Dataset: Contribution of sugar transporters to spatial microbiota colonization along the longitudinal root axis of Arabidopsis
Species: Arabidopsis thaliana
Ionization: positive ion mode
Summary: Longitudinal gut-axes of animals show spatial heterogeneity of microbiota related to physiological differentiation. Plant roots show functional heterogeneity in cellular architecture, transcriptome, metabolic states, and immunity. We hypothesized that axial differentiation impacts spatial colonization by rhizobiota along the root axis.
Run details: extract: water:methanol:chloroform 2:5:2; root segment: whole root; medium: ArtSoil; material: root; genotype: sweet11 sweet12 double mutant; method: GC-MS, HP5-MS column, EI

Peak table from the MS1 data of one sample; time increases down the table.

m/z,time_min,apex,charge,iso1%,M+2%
413.0,21.47,2.1e3,-,-,-
459.0,21.47,1.8e3,1,48,-
578.1,21.47,1.7e3,-,-,-
219.0,21.47,2.7e3,-,-,-
577.2,21.47,2.6e3,-,-,-
340.0,21.47,1.7e3,-,-,-
462.0,21.47,1.5e3,-,-,-
97.0,21.50,2.7e3,-,-,-
297.1,21.61,2.1e3,1,26,-
361.1,21.61,2.1e3,-,-,-
239.0,21.61,3.0e3,1,23,-
357.1,21.61,2.5e3,1,37,-
137.0,21.61,2.3e3,-,-,-
257.0,21.61,1.5e3,1,24,-
219.0,21.61,2.7e3,-,-,-
189.0,21.61,2.4e3,-,-,-
319.1,21.62,2.6e3,-,-,-
129.0,21.62,5.8e3,-,-,-
305.1,21.62,2.6e3,-,-,-
169.0,21.62,1.8e3,-,-,-
231.0,21.62,1.6e3,-,-,-
218.1,21.62,5.1e3,-,-,-
197.0,21.62,4.3e3,-,-,-
318.1,21.63,3.5e3,-,-,-
289.1,21.63,2.7e3,1,31,-
230.0,21.63,2.0e3,-,-,-
233.0,21.63,1.6e3,1,26,-
259.0,21.63,1.5e3,-,-,-
433.2,21.63,2.9e3,1,33,26
295.1,21.83,4.2e3,1,30,26
221.1,21.83,9.0e3,1,27,20
369.1,21.84,2.5e3,-,-,-
252.1,21.94,3.0e3,-,-,-
132.0,21.94,2.1e3,-,-,-
189.0,21.95,6.1e3,-,-,-
143.0,21.95,3.3e3,-,-,-
237.0,21.95,2.9e3,1,28,-
150.0,21.95,1.6e3,-,-,-
345.1,21.95,1.5e3,-,-,-
309.1,21.95,9.5e3,1,26,17
131.0,21.95,9.3e3,-,-,-
331.1,21.95,8.7e3,1,33,24
117.0,21.95,8.4e3,-,-,-
232.1,21.95,5.9e3,-,-,-
229.1,21.95,5.6e3,-,-,-
231.1,21.95,5.6e3,-,-,-
157.0,21.95,4.8e3,-,-,-
235.1,21.95,4.8e3,-,-,-
293.1,21.95,4.6e3,-,-,-
203.0,21.95,4.3e3,-,-,-
130.0,21.95,4.1e3,-,-,-
294.1,21.95,4.0e3,-,-,-
155.0,21.95,3.7e3,-,-,-
236.1,21.95,3.4e3,-,-,-
161.0,21.95,3.4e3,-,-,-
257.0,21.95,3.1e3,1,30,-
89.0,21.95,3.0e3,-,-,-
230.0,21.95,3.0e3,-,-,-
241.1,21.95,2.7e3,-,-,-
101.0,21.95,2.6e3,-,-,-
233.1,21.95,2.5e3,-,-,-
116.0,21.95,2.4e3,-,-,-
159.0,21.95,2.2e3,-,-,-
161.9,21.95,2.2e3,-,-,-
291.1,21.95,2.2e3,-,-,-
247.0,21.95,2.1e3,1,24,-
139.0,21.95,2.0e3,-,-,-
72.0,21.95,1.9e3,-,-,-
145.0,21.95,1.9e3,-,-,-
317.1,21.95,1.8e3,-,-,-
234.0,21.95,1.7e3,-,-,-
183.0,21.95,1.7e3,-,-,-
151.0,21.95,1.7e3,-,-,-
118.0,21.95,1.6e3,-,-,-
215.0,21.95,1.6e3,-,-,-
289.1,21.95,1.5e3,-,-,-
319.1,21.95,8.1e3,1,31,19
115.0,21.95,3.3e3,-,-,-
259.1,21.95,2.2e3,1,27,27
295.1,21.95,2.2e3,-,-,-
113.0,21.95,2.0e3,-,-,-
323.1,21.95,1.6e3,-,-,-
141.0,21.95,1.5e3,-,-,-
319.1,21.99,5.0e3,-,-,-
231.1,21.99,2.8e3,-,-,-
306.1,21.99,2.7e3,-,-,-
190.0,21.99,1.6e3,-,-,-
305.1,21.99,6.6e3,-,-,-
433.2,21.99,6.2e3,1,43,-
318.1,21.99,6.1e3,-,-,-
293.1,21.99,3.7e3,-,-,-
291.1,21.99,2.1e3,-,-,-
435.2,21.99,2.0e3,1,37,14
307.1,21.99,1.9e3,-,-,-
230.1,22.00,6.5e3,-,-,-
344.1,22.00,1.5e3,-,-,-
523.2,22.00,1.5e3,1,46,-
99.0,22.00,1.6e3,-,-,-
97.0,22.01,3.4e3,-,-,-
218.1,22.14,4.6e3,-,-,-
169.0,22.14,4.6e3,-,-,-
243.1,22.14,3.8e3,-,-,-
157.0,22.14,1.7e3,-,-,-
361.2,22.15,8.9e3,1,35,17
205.0,22.15,5.6e3,-,-,-
271.0,22.15,3.6e3,1,30,21
450.2,22.15,3.2e3,-,-,-
245.0,22.15,1.7e3,-,-,-
323.0,22.15,1.7e3,-,-,-
183.1,22.15,1.6e3,-,-,-
232.0,22.15,1.5e3,-,-,-
267.0,22.15,1.2e4,1,30,-
129.1,22.15,5.2e3,-,-,-
206.1,22.15,3.1e3,-,-,-
266.0,22.15,2.4e3,-,-,-
319.1,22.15,1.8e3,-,-,-
451.2,22.15,1.8e3,-,-,-
125.0,22.15,1.8e3,-,-,-
231.1,22.15,1.5e3,-,-,-
415.1,22.15,8.0e3,1,44,-
505.1,22.15,7.5e3,1,33,16
401.0,22.15,7.0e3,1,43,-
265.0,22.15,6.7e3,-,-,-
339.1,22.15,5.3e3,1,37,-
325.0,22.15,5.3e3,-,-,-
279.0,22.15,4.8e3,-,-,-
219.1,22.15,3.7e3,-,-,-
145.0,22.15,3.3e3,-,-,-
399.0,22.15,3.0e3,-,-,-
280.0,22.15,2.8e3,-,-,-
417.0,22.15,2.6e3,1,38,21
475.0,22.15,2.6e3,1,41,-
489.1,22.15,2.2e3,-,-,-
250.9,22.15,2.2e3,-,-,-
460.9,22.15,2.1e3,-,-,-
359.0,22.15,2.1e3,1,34,-
235.0,22.15,2.1e3,-,-,-
203.0,22.15,2.0e3,-,-,-
353.0,22.15,1.8e3,-,-,-
535.0,22.15,1.7e3,-,-,-
327.0,22.16,8.9e3,1,33,-
269.0,22.16,4.0e3,1,26,-
403.0,22.16,3.1e3,1,33,-
325.9,22.16,2.0e3,-,-,-
577.2,22.16,1.7e3,-,-,-
86.9,22.16,1.7e3,-,-,-
413.0,22.16,1.6e3,-,-,-
285.0,22.16,1.5e3,1,19,-
195.0,22.17,2.0e3,-,-,-
315.0,22.18,2.5e3,-,-,-
559.2,22.18,2.2e3,-,-,-
299.0,22.19,2.1e3,-,-,-
257.0,22.22,1.6e3,-,-,-
156.0,22.30,2.0e3,-,-,-
67.0,22.31,1.6e3,-,-,-
455.4,22.54,2.5e3,1,33,12
221.1,22.56,8.0e3,1,25,27
295.1,22.56,3.6e3,-,-,-
369.1,22.56,2.4e3,1,36,29
119.0,22.67,5.3e3,-,-,-
134.0,22.67,4.4e3,-,-,-
105.0,22.67,2.4e3,-,-,-
219.0,22.74,2.6e3,-,-,-
271.1,22.74,2.4e3,1,27,-
169.0,22.75,2.9e3,-,-,-
243.1,22.75,2.6e3,-,-,-
361.1,22.75,7.3e3,1,34,17
129.0,22.75,4.2e3,-,-,-
264.1,22.75,3.6e3,-,-,-
203.0,22.75,1.5e3,-,-,-
218.1,22.75,4.5e3,-,-,-
232.0,22.75,1.5e3,-,-,-
145.0,22.87,2.2e3,-,-,-
206.0,22.87,1.7e3,-,-,-
371.1,22.87,2.1e3,1,39,-
267.0,22.88,8.1e3,-,-,-
343.0,22.88,4.0e3,1,37,-
205.0,22.88,3.2e3,-,-,-
339.0,22.88,2.3e3,-,-,-
403.0,22.88,2.0e3,-,-,-
266.0,22.88,1.5e3,-,-,-
341.0,22.88,1.3e4,-,-,-
503.2,22.88,1.1e4,1,52,-
369.1,22.88,7.6e3,-,-,-
415.1,22.88,5.3e3,1,43,29
342.0,22.88,5.1e3,-,-,-
401.0,22.88,4.7e3,1,39,-
505.1,22.88,4.3e3,1,31,16
325.0,22.88,3.7e3,1,30,-
279.0,22.88,3.1e3,-,-,-
399.0,22.88,2.1e3,1,44,-
460.9,22.88,1.5e3,1,36,29
370.1,22.88,3.5e3,-,-,-
268.0,22.89,2.7e3,-,-,-
97.0,22.92,3.3e3,-,-,-
487.2,23.04,4.3e3,1,47,-
323.0,23.06,1.8e3,-,-,-
297.1,23.21,8.0e3,1,27,-
232.0,23.21,3.0e3,-,-,-
163.0,23.23,2.0e3,-,-,-
130.0,23.32,3.1e3,-,-,-
215.1,23.32,1.9e3,-,-,-
175.1,23.32,1.7e3,-,-,-
145.1,23.32,4.6e3,-,-,-
105.0,23.32,4.2e3,-,-,-
342.2,23.32,3.7e3,-,-,-
123.1,23.32,2.2e3,-,-,-
173.1,23.32,1.9e3,-,-,-
155.0,23.32,1.7e3,-,-,-
95.1,23.32,5.9e3,-,-,-
472.4,23.32,4.6e3,1,42,13
107.0,23.32,4.4e3,-,-,-
159.1,23.32,3.8e3,-,-,-
160.1,23.32,3.2e3,-,-,-
93.0,23.32,2.7e3,-,-,-
120.0,23.32,2.5e3,-,-,-
213.1,23.32,2.3e3,-,-,-
203.1,23.32,2.1e3,-,-,-
106.0,23.32,1.5e3,-,-,-
201.1,23.32,1.5e3,-,-,-
129.0,23.33,1.3e4,-,-,-
343.3,23.33,1.2e4,1,28,-
382.4,23.33,1.1e4,1,37,10
255.1,23.33,5.2e3,-,-,-
81.0,23.33,5.0e3,-,-,-
121.1,23.33,4.6e3,-,-,-
109.1,23.33,3.8e3,-,-,-
71.1,23.33,3.8e3,-,-,-
161.0,23.33,3.7e3,-,-,-
111.0,23.33,2.8e3,-,-,-
261.2,23.33,2.4e3,-,-,-
189.0,23.33,2.3e3,-,-,-
137.0,23.33,1.7e3,-,-,-
367.3,23.33,5.1e3,1,34,-
143.0,23.33,2.9e3,-,-,-
457.4,23.33,1.6e3,-,-,-
221.0,23.39,6.3e3,-,-,-
369.1,23.39,2.3e3,-,-,-
295.0,23.39,3.2e3,-,-,-
222.0,23.39,1.8e3,-,-,-
204.1,23.39,6.5e3,-,-,-
305.1,23.40,1.8e3,-,-,-
318.1,23.41,1.7e3,-,-,-
361.1,23.41,2.2e3,-,-,-
132.0,23.51,1.9e3,-,-,-
125.1,23.51,1.6e3,-,-,-
91.0,23.51,5.2e3,-,-,-
81.1,23.52,9.0e3,-,-,-
119.0,23.52,8.1e3,-,-,-
97.0,23.52,6.9e3,-,-,-
109.1,23.52,4.7e3,-,-,-
213.1,23.52,4.7e3,-,-,-
123.1,23.52,3.2e3,-,-,-
120.0,23.52,3.2e3,-,-,-
157.0,23.52,2.8e3,-,-,-
189.0,23.52,2.7e3,-,-,-
156.0,23.52,2.3e3,-,-,-
82.0,23.52,2.1e3,-,-,-
171.1,23.52,2.1e3,-,-,-
469.4,23.52,2.0e3,1,47,18
160.0,23.52,1.9e3,-,-,-
110.0,23.52,1.8e3,-,-,-
94.0,23.52,1.7e3,-,-,-
159.1,23.52,7.6e3,-,-,-
145.1,23.52,7.5e3,-,-,-
355.2,23.52,6.3e3,-,-,-
107.1,23.52,5.7e3,-,-,-
139.1,23.52,5.1e3,-,-,-
93.0,23.52,4.6e3,-,-,-
215.1,23.52,3.7e3,-,-,-
199.1,23.52,2.9e3,-,-,-
155.0,23.52,2.8e3,-,-,-
137.1,23.52,2.8e3,-,-,-
211.0,23.52,2.7e3,-,-,-
372.2,23.52,2.6e3,1,40,13
271.2,23.52,2.6e3,-,-,-
146.1,23.52,2.4e3,-,-,-
239.1,23.52,2.2e3,-,-,-
344.1,23.52,2.2e3,-,-,-
187.1,23.52,2.1e3,-,-,-
169.1,23.52,2.0e3,-,-,-
201.1,23.52,1.9e3,-,-,-
175.1,23.52,1.9e3,-,-,-
241.1,23.52,1.8e3,-,-,-
70.0,23.52,1.6e3,-,-,-
394.4,23.52,1.2e4,1,36,8
484.5,23.52,1.1e4,1,43,12
131.0,23.52,6.2e3,-,-,-
95.1,23.52,6.2e3,-,-,-
105.0,23.52,5.6e3,-,-,-
379.3,23.52,5.0e3,1,31,7
351.3,23.52,5.0e3,-,-,-
121.0,23.52,4.7e3,-,-,-
143.1,23.52,4.3e3,-,-,-
161.1,23.52,4.0e3,-,-,-
67.0,23.52,3.9e3,-,-,-
71.1,23.52,3.8e3,-,-,-
173.1,23.52,3.6e3,-,-,-
130.0,23.52,3.5e3,-,-,-
354.3,23.52,3.3e3,-,-,-
158.0,23.52,2.3e3,-,-,-
352.3,23.52,2.1e3,-,-,-
229.1,23.52,2.0e3,-,-,-
227.1,23.52,2.0e3,-,-,-
243.1,23.52,2.0e3,-,-,-
185.0,23.52,2.0e3,-,-,-
228.1,23.52,1.8e3,-,-,-
295.1,23.52,1.7e3,-,-,-
284.0,23.52,1.5e3,-,-,-
214.1,23.53,1.7e3,-,-,-
106.0,23.53,1.8e3,-,-,-
108.0,23.53,1.7e3,-,-,-
271.1,23.67,2.3e3,1,29,30
169.0,23.67,2.3e3,-,-,-
361.1,23.67,5.4e3,-,-,-
218.0,23.67,3.7e3,-,-,-
232.0,23.67,2.9e3,-,-,-
243.0,23.67,2.5e3,-,-,-
393.2,23.68,8.3e3,1,40,22
450.2,23.68,4.9e3,1,44,27
362.1,23.68,2.4e3,-,-,-
217.1,23.68,1.3e4,-,-,-
321.1,23.68,4.3e3,1,34,23
205.0,23.69,2.9e3,-,-,-
279.0,23.70,1.9e3,-,-,-
219.0,23.70,2.3e3,-,-,-
297.0,23.70,2.2e3,-,-,-
432.1,23.70,1.9e3,-,-,-
370.1,23.70,1.8e3,-,-,-
341.0,23.70,9.8e3,1,36,-
503.1,23.70,7.6e3,1,53,29
415.0,23.70,3.3e3,1,43,-
324.9,23.70,2.2e3,-,-,-
295.1,23.71,1.0e4,-,-,-
401.0,23.71,2.7e3,-,-,-
268.0,23.71,2.2e3,-,-,-
369.1,23.71,5.2e3,-,-,-
296.1,23.71,3.8e3,-,-,-
145.0,23.71,1.6e3,-,-,-
339.0,23.71,1.6e3,-,-,-
431.1,23.71,5.8e3,-,-,-
371.0,23.71,1.5e3,-,-,-
287.2,23.92,4.3e3,-,-,-
101.0,23.92,2.8e3,-,-,-
142.0,23.92,2.7e3,-,-,-
89.0,23.92,2.5e3,-,-,-
80.0,23.92,2.3e3,-,-,-
243.1,23.92,1.9e3,-,-,-
83.1,23.92,1.1e4,-,-,-
189.1,23.92,9.1e3,1,24,-
329.3,23.92,8.8e3,1,30,-
137.1,23.92,8.2e3,-,-,-
171.1,23.92,7.2e3,-,-,-
187.1,23.92,5.9e3,-,-,-
151.1,23.92,5.8e3,-,-,-
136.1,23.92,5.2e3,-,-,-
169.1,23.92,4.7e3,-,-,-
156.0,23.92,4.6e3,-,-,-
227.1,23.92,4.2e3,-,-,-
204.1,23.92,3.1e3,-,-,-
186.1,23.92,2.4e3,-,-,-
301.2,23.92,2.3e3,-,-,-
315.1,23.92,2.1e3,-,-,-
239.1,23.92,2.0e3,-,-,-
61.0,23.92,2.0e3,-,-,-
194.0,23.92,2.0e3,-,-,-
339.2,23.92,1.9e3,1,37,-
167.0,23.92,1.6e3,-,-,-
170.0,23.92,1.6e3,-,-,-
232.1,23.92,1.6e3,-,-,-
471.4,23.93,1.4e4,1,43,9
97.1,23.93,1.3e4,1,15,-
123.1,23.93,1.3e4,1,15,-
111.1,23.93,1.2e4,1,14,25
203.1,23.93,1.2e4,-,-,-
177.1,23.93,1.1e4,-,-,-
146.1,23.93,1.1e4,-,-,-
175.1,23.93,1.1e4,-,-,-
67.1,23.93,1.0e4,-,-,-
215.2,23.93,9.9e3,-,-,-
155.1,23.93,9.8e3,-,-,-
355.2,23.93,9.5e3,-,-,-
157.1,23.93,9.5e3,-,-,-
201.1,23.93,9.0e3,1,23,-
303.3,23.93,8.4e3,1,28,-
134.0,23.93,8.4e3,-,-,-
199.1,23.93,7.5e3,-,-,-
125.1,23.93,7.3e3,-,-,-
132.0,23.93,7.0e3,-,-,-
259.2,23.93,6.8e3,1,30,-
261.2,23.93,6.7e3,1,23,13
122.1,23.93,6.7e3,-,-,-
99.1,23.93,6.6e3,1,13,-
162.1,23.93,6.4e3,-,-,-
106.1,23.93,6.4e3,-,-,-
245.2,23.93,5.9e3,1,27,-
174.1,23.93,5.7e3,-,-,-
197.1,23.93,5.5e3,-,-,-
274.2,23.93,4.9e3,-,-,-
228.1,23.93,4.8e3,-,-,-
